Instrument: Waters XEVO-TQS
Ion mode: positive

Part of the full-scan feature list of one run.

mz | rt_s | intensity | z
385.579 | 16 | 4.1e6 | -
364.841 | 19 | 4.4e6 | -
337.831 | 22 | 4.8e6 | -
280.610 | 30 | 4.8e6 | -
314.725 | 30 | 4.4e6 | -
171.162 | 30 | 3.4e6 | -
347.048 | 33 | 5.2e6 | -
120.022 | 33 | 4.4e6 | -
246.688 | 36 | 5.5e6 | -
286.819 | 36 | 4.9e6 | -
265.185 | 36 | 4.6e6 | -
350.248 | 36 | 4.4e6 | -
230.814 | 36 | 3.8e6 | -
184.667 | 39 | 4.7e6 | -
334.439 | 39 | 4.4e6 | -
226.398 | 39 | 4.4e6 | -
276.002 | 39 | 3.9e6 | -
315.173 | 39 | 3.9e6 | -
363.561 | 42 | 4.7e6 | -
346.792 | 45 | 4.9e6 | -
294.948 | 45 | 4.8e6 | -
155.288 | 45 | 4.8e6 | -
345.448 | 45 | 4.3e6 | -
318.885 | 45 | 4.0e6 | -
226.974 | 45 | 3.8e6 | -
346.472 | 45 | 3.6e6 | -
239.071 | 45 | 3.6e6 | -
275.362 | 49 | 5.6e6 | -
386.155 | 49 | 4.5e6 | -
238.943 | 49 | 4.3e6 | -
190.683 | 49 | 4.2e6 | -
144.856 | 52 | 5.9e6 | -
265.249 | 52 | 5.7e6 | -
137.047 | 52 | 5.1e6 | -
334.375 | 52 | 4.1e6 | -
402.220 | 52 | 4.0e6 | -
364.265 | 55 | 6.6e6 | -
275.938 | 55 | 4.7e6 | -
167.129 | 61 | 7.7e6 | -
286.883 | 61 | 7.7e6 | -
216.733 | 64 | 6.8e6 | -
166.873 | 64 | 6.8e6 | -
216.669 | 64 | 6.3e6 | -
385.067 | 68 | 7.7e6 | -
283.171 | 68 | 7.4e6 | -
216.861 | 68 | 7.3e6 | -
312.485 | 68 | 7.3e6 | -
227.998 | 68 | 7.2e6 | -
165.785 | 68 | 7.1e6 | -
216.797 | 68 | 6.9e6 | -
294.820 | 68 | 6.2e6 | -
165.913 | 68 | 5.9e6 | -
217.053 | 71 | 7.4e6 | -
280.738 | 74 | 7.8e6 | -
301.028 | 74 | 7.6e6 | -
238.879 | 74 | 6.6e6 | -
265.121 | 74 | 6.0e6 | -
281.187 | 77 | 8.5e6 | -
124.758 | 77 | 7.0e6 | -
358.569 | 90 | 7.8e6 | -
329.958 | 90 | 4.8e6 | -
144.984 | 93 | 6.6e6 | -
288.035 | 93 | 5.5e6 | -
287.971 | 93 | 5.2e6 | -
351.976 | 93 | 4.5e6 | -
287.907 | 93 | 4.0e6 | -
328.870 | 93 | 3.9e6 | -
202.012 | 93 | 3.8e6 | -
415.085 | 96 | 7.7e6 | -
126.806 | 96 | 5.0e6 | -
167.129 | 99 | 4.3e6 | -
353.896 | 99 | 3.6e6 | -
312.613 | 102 | 8.0e6 | -
311.461 | 102 | 7.2e6 | -
126.870 | 102 | 6.8e6 | -
349.544 | 102 | 5.8e6 | -
294.884 | 102 | 5.6e6 | -
314.213 | 102 | 4.5e6 | -
312.805 | 106 | 8.1e6 | -
294.948 | 106 | 8.1e6 | -
294.820 | 106 | 7.0e6 | -
313.253 | 106 | 6.2e6 | -
136.727 | 106 | 5.0e6 | -
289.827 | 106 | 4.1e6 | -
349.736 | 109 | 8.2e6 | -
154.968 | 109 | 8.0e6 | -
312.485 | 109 | 7.8e6 | -
313.317 | 109 | 7.6e6 | -
155.160 | 109 | 7.6e6 | -
295.012 | 109 | 7.6e6 | -
349.672 | 109 | 7.4e6 | -
154.904 | 109 | 7.4e6 | -
350.184 | 109 | 7.3e6 | -
295.140 | 109 | 7.2e6 | -
155.032 | 109 | 7.2e6 | -
295.076 | 109 | 6.5e6 | -
312.549 | 109 | 6.3e6 | -
349.480 | 109 | 5.8e6 | -
276.002 | 109 | 5.7e6 | -
119.958 | 109 | 4.6e6 | -
